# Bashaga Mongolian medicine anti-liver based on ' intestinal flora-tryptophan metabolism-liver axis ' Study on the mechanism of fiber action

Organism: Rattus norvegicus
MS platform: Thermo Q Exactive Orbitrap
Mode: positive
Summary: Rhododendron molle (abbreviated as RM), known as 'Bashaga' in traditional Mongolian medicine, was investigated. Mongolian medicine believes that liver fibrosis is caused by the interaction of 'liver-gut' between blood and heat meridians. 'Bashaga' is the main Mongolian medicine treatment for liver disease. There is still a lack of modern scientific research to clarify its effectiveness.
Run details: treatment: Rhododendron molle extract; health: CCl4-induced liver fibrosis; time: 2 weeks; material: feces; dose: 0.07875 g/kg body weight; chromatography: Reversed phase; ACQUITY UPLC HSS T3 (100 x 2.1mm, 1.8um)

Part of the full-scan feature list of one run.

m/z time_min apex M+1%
418.2690 8.71 3.8e5 64
335.2193 8.71 2.8e5 -
253.2162 8.71 2.8e5 -
316.6851 8.71 2.7e5 -
245.1899 8.71 2.5e5 -
461.7891 8.71 1.5e5 -
568.4271 8.74 7.6e5 49
747.4421 8.74 6.6e5 43
497.3240 8.74 6.3e5 44
481.3290 8.74 4.5e5 -
146.0601 8.74 3.9e5 -
548.3711 8.74 3.7e5 -
192.0654 8.74 2.4e5 -
470.2750 8.74 2.1e5 -
844.4877 8.74 1.8e5 -
289.2161 8.74 1.7e5 -
266.9380 8.74 1.7e5 -
412.2543 8.74 1.7e5 -
198.0173 8.74 1.6e5 -
123.0490 8.74 1.5e5 -
429.2989 8.74 1.4e5 -
374.2249 8.78 1.9e6 43
454.3374 8.78 1.3e6 -
421.3463 8.78 1.1e6 30
349.2348 8.78 9.9e5 24
774.4834 8.78 9.5e5 32
369.2787 8.78 8.5e5 -
209.1899 8.78 5.7e5 -
387.2892 8.78 5.5e5 -
112.5200 8.78 5.5e5 -
508.3762 8.78 4.9e5 -
407.3306 8.78 4.5e5 -
481.2927 8.78 3.6e5 -
517.3877 8.78 2.6e5 -
760.5033 8.78 2.5e5 -
201.2348 8.78 2.1e5 -
117.9598 8.78 1.9e5 -
114.1280 8.78 1.5e5 -
401.3049 8.82 1.4e6 -
153.9934 8.82 3.6e5 -
446.3992 8.82 2.3e5 -
545.3838 8.82 1.7e5 -
203.9711 8.82 1.4e5 -
351.2892 8.85 1.4e6 -
195.1745 8.85 1.2e6 -
261.2213 8.85 7.1e5 -
399.2715 8.85 4.3e5 -
353.1620 8.85 3.7e5 -
578.4178 8.85 2.9e5 -
319.2244 8.89 1.8e6 18
423.3257 8.89 1.2e6 41
361.2736 8.89 1.1e6 -
410.3114 8.89 1.1e6 -
359.2580 8.89 9.5e5 -
398.2425 8.89 7.4e5 -
376.2602 8.89 5.8e5 -
451.3535 8.89 5.2e5 -
546.3733 8.89 4.7e5 -
394.1889 8.89 3.5e5 -
247.1693 8.89 3.0e5 -
415.2664 8.89 2.9e5 -
484.2748 8.89 2.7e5 -
353.2672 8.89 2.4e5 -
324.3260 8.89 2.2e5 -
253.0972 8.89 1.8e5 -
147.1210 8.89 1.5e5 -
511.3039 8.89 1.5e5 -
411.3623 8.93 1.8e6 27
427.3895 8.93 1.7e6 25
381.3515 8.93 1.4e6 -
312.3260 8.93 1.4e6 21
455.3523 8.93 1.2e6 -
568.3212 8.93 1.1e6 -
546.3396 8.93 8.1e5 -
401.2686 8.93 7.3e5 -
412.4149 8.93 6.3e5 -
437.3414 8.93 5.8e5 -
330.3000 8.93 4.2e5 -
191.1067 8.93 3.8e5 -
201.9758 8.93 3.5e5 -
151.0755 8.93 3.1e5 -
377.2670 8.93 3.1e5 -
284.9108 8.93 2.9e5 -
327.2336 8.93 2.1e5 -
133.5301 8.93 2.1e5 -
388.2220 8.93 1.9e5 -
251.1642 8.93 1.9e5 -
140.9855 8.93 1.6e5 -
296.2584 8.96 1.6e6 -
313.2736 8.96 1.6e6 15
515.3190 8.96 1.3e6 29
345.2039 8.96 1.2e6 -
363.2894 8.96 1.1e6 -
366.2849 8.96 1.1e6 -
482.3238 8.96 8.7e5 -
775.4372 8.96 7.4e5 41
502.3466 8.96 6.7e5 -
457.3673 8.96 6.2e5 -
331.2842 8.96 6.1e5 -
305.2473 8.96 5.7e5 -
